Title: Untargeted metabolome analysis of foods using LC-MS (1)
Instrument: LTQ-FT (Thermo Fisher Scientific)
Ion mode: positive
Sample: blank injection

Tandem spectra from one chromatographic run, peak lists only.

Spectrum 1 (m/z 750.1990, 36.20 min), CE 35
+++ [over 25%]:
360.2356, 722.2037, 703.9976, 707.7653, 708.7365, 736.8784
++ [5 to 25%]:
679.4688, 632.3483, 558.3026, 731.8191

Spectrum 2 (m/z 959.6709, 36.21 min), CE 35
+++ [over 25%]:
320.0496
++ [5 to 25%]:
942.3895, 518.1235, 883.8632, 940.9230

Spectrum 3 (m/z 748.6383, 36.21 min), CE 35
+++ [over 25%]:
707.5298, 535.4754, 703.2307, 739.2960, 584.4389
++ [5 to 25%]:
562.8208

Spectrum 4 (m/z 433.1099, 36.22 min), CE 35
+++ [over 25%]:
271.2466

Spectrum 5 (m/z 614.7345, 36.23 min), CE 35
+++ [over 25%]:
562.1487, 578.2986, 596.2793, 572.8862, 522.9005, 444.7316, 586.0876
++ [5 to 25%]:
530.5742, 594.7686, 519.0778

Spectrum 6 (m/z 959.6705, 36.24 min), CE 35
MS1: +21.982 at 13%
+++ [over 25%]:
947.9348, 572.1498, 742.0737

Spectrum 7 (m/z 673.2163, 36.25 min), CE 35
+++ [over 25%]:
626.9105, 637.7393, 650.9048, 464.2365, 629.8301, 632.0064
++ [5 to 25%]:
654.2910, 596.4869, 632.7584, 554.8854

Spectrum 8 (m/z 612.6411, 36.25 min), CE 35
+++ [over 25%]:
496.8541, 505.8630, 567.0156, 603.3632, 402.1221, 355.0931, 283.2494, 585.3642, 584.1025, 560.5970

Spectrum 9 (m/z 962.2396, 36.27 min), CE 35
+++ [over 25%]:
252.4437, 531.4374

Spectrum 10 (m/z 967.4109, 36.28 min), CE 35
+++ [over 25%]:
952.4019, 385.4365

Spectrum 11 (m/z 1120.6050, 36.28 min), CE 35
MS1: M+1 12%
+++ [over 25%]:
767.2585, 377.8065

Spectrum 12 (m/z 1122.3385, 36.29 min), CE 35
+++ [over 25%]:
990.0994, 890.5715, 990.9438
++ [5 to 25%]:
790.0733, 1098.5310, 778.0176, 878.1711, 779.0143, 891.3143, 508.9227

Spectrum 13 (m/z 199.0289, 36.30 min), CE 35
+++ [over 25%]:
157.8945, 181.2035
++ [5 to 25%]:
110.8990, 100.0504, 83.9299, 68.8905, 114.0602, 85.9914, 98.1263
+ [up to 5%]:
81.0810

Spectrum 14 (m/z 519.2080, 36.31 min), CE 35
+++ [over 25%]:
478.0406, 487.1269, 394.2944, 472.8902, 501.0204, 423.0761, 481.2803
++ [5 to 25%]:
167.0411, 271.2381, 343.7986

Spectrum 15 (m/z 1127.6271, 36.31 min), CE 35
+++ [over 25%]:
1105.5391, 1112.9937
++ [5 to 25%]:
425.7694, 1103.9021

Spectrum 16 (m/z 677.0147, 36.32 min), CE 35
+++ [over 25%]:
667.7350, 658.5572, 635.3440, 566.4987, 659.8968, 605.1465, 636.4144
++ [5 to 25%]:
651.6039, 640.4366, 641.9473

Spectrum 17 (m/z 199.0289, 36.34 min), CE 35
+++ [over 25%]:
157.9328, 181.0282
++ [5 to 25%]:
83.0250, 163.0932, 100.0554, 96.9770, 80.9891, 152.9563, 139.0177, 120.8911

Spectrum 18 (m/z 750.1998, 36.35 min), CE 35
+++ [over 25%]:
706.2444, 364.6102, 522.1371

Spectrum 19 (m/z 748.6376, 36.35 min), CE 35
+++ [over 25%]:
532.6536, 701.8923
++ [5 to 25%]:
658.1605

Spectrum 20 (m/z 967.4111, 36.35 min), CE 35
+++ [over 25%]:
803.8776, 630.0578
++ [5 to 25%]:
322.4846

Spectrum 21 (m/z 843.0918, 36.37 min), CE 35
+++ [over 25%]:
660.4470, 821.7850, 509.0176
++ [5 to 25%]:
763.5377

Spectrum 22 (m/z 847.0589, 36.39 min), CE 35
+++ [over 25%]:
828.6743, 679.0126
++ [5 to 25%]:
766.5803

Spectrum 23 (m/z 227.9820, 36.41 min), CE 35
+++ [over 25%]:
186.8976

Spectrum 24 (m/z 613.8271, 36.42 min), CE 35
+++ [over 25%]:
531.7709, 466.1346, 369.3280, 595.4150, 566.9787
++ [5 to 25%]:
596.0703, 544.0628, 588.0379

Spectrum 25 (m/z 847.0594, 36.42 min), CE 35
+++ [over 25%]:
772.5817, 245.7573, 618.5122
++ [5 to 25%]:
604.0774, 826.7574, 754.8124

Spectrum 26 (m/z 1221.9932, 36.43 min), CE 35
+++ [over 25%]:
1089.9238, 990.3708
++ [5 to 25%]:
978.1661, 991.1879, 778.4030, 878.7653, 979.2520, 1090.8390, 725.1622, 890.1299

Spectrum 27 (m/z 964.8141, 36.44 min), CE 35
+++ [over 25%]:
614.8028

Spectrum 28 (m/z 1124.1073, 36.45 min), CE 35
+++ [over 25%]:
1047.8517, 892.0858
++ [5 to 25%]:
351.0059

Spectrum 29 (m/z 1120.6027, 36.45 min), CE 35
+++ [over 25%]:
990.2227, 969.9457, 469.8335

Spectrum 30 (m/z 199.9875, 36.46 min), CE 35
+++ [over 25%]:
158.9274
++ [5 to 25%]:
182.0600
